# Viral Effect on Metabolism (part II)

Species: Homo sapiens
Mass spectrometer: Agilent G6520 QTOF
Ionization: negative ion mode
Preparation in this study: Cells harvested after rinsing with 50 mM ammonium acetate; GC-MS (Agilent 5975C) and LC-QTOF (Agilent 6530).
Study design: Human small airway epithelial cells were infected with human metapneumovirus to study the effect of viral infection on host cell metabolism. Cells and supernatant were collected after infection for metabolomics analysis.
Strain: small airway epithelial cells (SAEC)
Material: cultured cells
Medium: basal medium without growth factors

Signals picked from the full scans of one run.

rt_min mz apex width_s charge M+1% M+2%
19.02 195.034 1.1e3 27 - - -
19.05 599.378 2.4e3 304 - - -
19.07 291.100 1.2e3 30 - - -
19.07 404.229 1.1e3 10 - - -
19.08 347.211 1.4e3 72 - - -
19.10 156.951 2.0e3 11 - - -
19.13 325.020 1.5e3 74 - - -
19.13 419.272 1.5e3 28 - - -
19.13 235.181 1.3e3 111 - - -
19.13 312.989 1.1e3 25 - - -
19.15 210.915 2.6e3 186 - - -
19.15 365.232 1.9e3 64 - - -
19.15 375.179 1.5e3 64 - - -
19.17 404.233 1.2e3 177 - - -
19.17 445.285 1.1e3 36 - - -
19.18 463.290 2.0e3 44 - - -
19.18 257.925 1.1e3 78 - - -
19.22 409.279 1.5e3 65 - - -
19.23 128.035 1.1e3 12 - - -
19.25 380.002 3.0e3 9 - - -
19.25 172.061 2.8e3 9 - - -
19.25 364.025 2.2e3 11 - - -
19.25 238.035 1.4e3 7 - - -
19.25 330.992 1.1e3 24 - - -
19.27 254.018 1.1e3 13 - - -
19.28 196.061 1.5e3 10 - - -
19.30 390.980 1.1e3 12 - - -
19.32 197.039 1.3e3 14 - - -
19.32 475.302 1.1e3 8 - - -
19.33 398.956 1.5e3 10 - - -
19.33 438.949 1.1e3 10 - - -
19.40 241.013 2.4e3 11 - - -
19.42 132.997 1.5e3 228 - - -
19.43 477.330 1.3e3 54 - - -
19.45 608.380 1.2e3 61 - - -
19.47 499.273 1.2e3 21 - - -
19.47 418.249 1.1e3 22 - - -
19.47 173.078 1.1e3 46 - - -
19.48 196.994 1.7e3 41 - - -
19.48 275.105 1.5e3 111 - - -
19.48 463.996 1.2e3 10 - - -
19.50 134.972 1.3e3 37 - - -
19.50 232.177 1.2e3 55 - - -
19.52 583.342 1.5e3 51 - - -
19.52 475.298 1.4e3 31 - - -
19.52 255.026 1.1e3 21 - - -
19.53 808.117 2.8e3 11 1 41 14
19.55 403.554 2.2e3 12 - - -
19.55 565.323 1.2e3 52 - - -
19.57 276.222 2.6e3 314 - - -
19.57 375.177 1.2e3 28 - - -
19.57 214.912 1.1e3 33 - - -
19.58 364.237 2.1e3 374 - - -
19.58 253.072 1.6e3 6 - - -
19.58 417.272 1.1e3 16 - - -
19.62 271.027 1.8e3 62 - - -
19.62 176.930 1.5e3 9 - - -
19.62 419.271 1.5e3 22 - - -
19.62 271.081 1.3e3 84 - - -
19.62 188.939 1.2e3 30 - - -
19.63 365.237 1.7e3 10 - - -
19.63 116.999 1.1e3 60 - - -
19.63 137.936 1.1e3 38 - - -
19.65 490.302 1.1e3 8 - - -
19.65 220.066 1.1e3 22 - - -
19.67 156.948 2.6e3 129 - - -
19.67 489.280 1.6e3 8 - - -
19.67 297.201 1.6e3 72 - - -
19.68 234.924 1.6e3 62 - - -
19.68 220.888 1.3e3 26 - - -
19.70 310.901 1.3e3 31 - - -
19.72 423.276 1.8e3 35 - - -
19.73 253.067 1.5e3 9 - - -
19.73 475.302 1.2e3 34 - - -
19.73 418.248 1.1e3 16 - - -
19.73 287.222 1.1e3 30 - - -
19.77 519.931 2.2e3 11 - - -
19.77 270.880 1.1e3 37 - - -
19.78 402.010 2.4e3 11 - - -
19.78 463.294 1.6e3 10 - - -
19.78 257.923 1.3e3 18 - - -
19.80 253.071 1.8e3 62 - - -
19.80 205.054 1.3e3 12 - - -
19.80 255.022 1.1e3 42 - - -
19.82 417.266 1.2e3 9 - - -
19.83 542.900 1.3e3 14 - - -
19.83 375.180 1.2e3 27 - - -
19.85 609.348 1.4e3 12 1 35 -
19.87 461.284 1.5e3 14 - - -
19.88 520.917 2.7e3 14 - - -
19.88 526.921 1.3e3 16 - - -
19.88 304.173 1.2e3 5 - - -
19.90 253.217 1.2e3 93 - - -
19.93 371.536 3.1e3 11 2 29 -
19.93 505.458 1.2e3 12 - - -
19.95 625.939 1.4e3 27 - - -
19.95 588.972 1.4e3 8 - - -
19.95 517.975 1.1e3 9 - - -
19.97 605.988 1.1e3 21 - - -
19.98 545.944 1.9e3 30 - - -
19.98 176.980 1.2e3 98 - - -
20.00 392.902 3.0e3 28 1 26 18
20.00 623.943 2.7e3 30 - - -
20.00 286.910 1.6e3 27 - - -
20.00 589.974 1.4e3 32 - - -
20.00 263.976 1.3e3 26 - - -
20.00 609.957 1.3e3 30 - - -
20.00 538.952 1.1e3 17 2 64 -
20.02 408.010 2.4e3 36 - - -
20.02 760.194 2.0e3 30 1 46 33
20.02 661.900 1.6e3 11 - - -
20.02 566.929 1.4e3 29 - - -
20.03 645.924 1.7e3 31 1 37 42
20.03 311.467 1.6e3 20 - - -
20.03 528.458 1.4e3 10 - - -
20.03 297.204 1.1e3 6 - - -
20.07 158.925 3.1e3 35 - - -
20.07 517.976 1.4e3 18 - - -
20.07 307.076 1.2e3 63 - - -
20.07 508.994 1.2e3 22 - - -
20.07 754.043 1.1e3 29 1 63 -
20.08 567.924 1.2e3 22 - - -
20.08 603.915 1.1e3 10 - - -
20.10 535.952 1.6e3 18 - - -
20.10 263.035 1.3e3 15 - - -
20.13 547.942 1.9e3 34 - - -
20.13 489.281 1.3e3 13 - - -
20.13 264.476 1.2e3 24 - - -
20.13 360.966 1.2e3 11 - - -
20.13 984.003 1.2e3 12 - - -
20.15 521.001 1.7e3 31 - - -
20.15 528.463 1.4e3 10 - - -
20.17 661.902 1.6e3 17 - - -
20.18 544.945 2.2e3 34 - - -
20.18 581.899 1.3e3 25 - - -
20.18 263.039 1.3e3 13 - - -
20.18 583.345 1.1e3 31 - - -
20.20 932.285 1.6e3 35 - - -
20.23 195.033 1.2e3 23 - - -
20.25 516.020 1.3e3 32 - - -
20.27 448.000 2.7e3 35 - - -
20.28 463.288 1.3e3 20 - - -
20.32 409.278 1.2e3 55 - - -
20.32 198.956 1.1e3 46 - - -
20.35 134.970 1.8e3 15 - - -
20.35 176.932 1.5e3 51 - - -
20.35 335.902 1.3e3 40 - - -
20.35 474.282 1.1e3 15 - - -
20.37 392.906 1.3e3 8 - - -
20.40 365.236 1.2e3 7 - - -
20.40 271.080 1.1e3 13 - - -
20.42 325.021 1.5e3 53 - - -
20.42 225.080 1.2e3 10 - - -
20.43 432.266 1.6e3 76 - - -
20.47 489.271 1.4e3 14 - - -
20.47 432.263 1.2e3 8 - - -
20.48 487.281 1.3e3 18 - - -
20.52 463.292 1.8e3 8 - - -
20.55 196.994 1.4e3 29 - - -
20.57 234.922 1.9e3 55 - - -
20.58 450.311 1.7e3 10 - - -
20.58 214.910 1.1e3 9 - - -
20.60 318.261 2.9e3 326 - - -
20.60 473.279 2.3e3 44 - - -
20.60 391.250 1.4e3 93 - - -
20.60 220.887 1.1e3 76 - - -
20.62 210.918 2.8e3 51 - - -
20.63 192.070 1.2e3 16 - - -
20.63 565.320 1.1e3 64 - - -
20.65 477.329 1.4e3 67 - - -
20.65 259.921 1.2e3 55 - - -
20.67 335.899 1.2e3 15 - - -
20.67 304.170 1.1e3 71 - - -
20.67 275.108 1.1e3 12 - - -
20.68 463.286 1.6e3 24 - - -
20.68 325.020 1.5e3 119 - - -
20.68 475.300 1.2e3 45 - - -
20.70 310.903 1.6e3 17 - - -
20.70 461.291 1.6e3 10 - - -
20.70 338.987 1.4e3 22 - - -
20.72 263.038 1.8e3 48 - - -
20.72 591.335 1.4e3 113 - - -
20.72 202.052 1.3e3 8 - - -
20.72 232.178 1.2e3 141 - - -
20.72 271.079 1.2e3 10 - - -
20.72 375.179 1.1e3 52 - - -
20.73 205.054 1.2e3 86 - - -
20.75 235.181 1.2e3 104 - - -
20.75 274.883 1.2e3 6 - - -
20.77 249.024 2.8e3 106 - - -
20.77 448.267 1.2e3 10 - - -
20.77 487.275 1.2e3 4 - - -
20.82 473.280 2.2e3 42 - - -
20.82 297.201 1.3e3 11 - - -
20.83 257.925 1.4e3 48 - - -
20.83 417.269 1.1e3 43 - - -
20.85 418.250 1.1e3 98 - - -
20.87 489.279 1.5e3 27 - - -
20.87 198.958 1.1e3 15 - - -
20.88 358.877 1.3e3 33 - - -
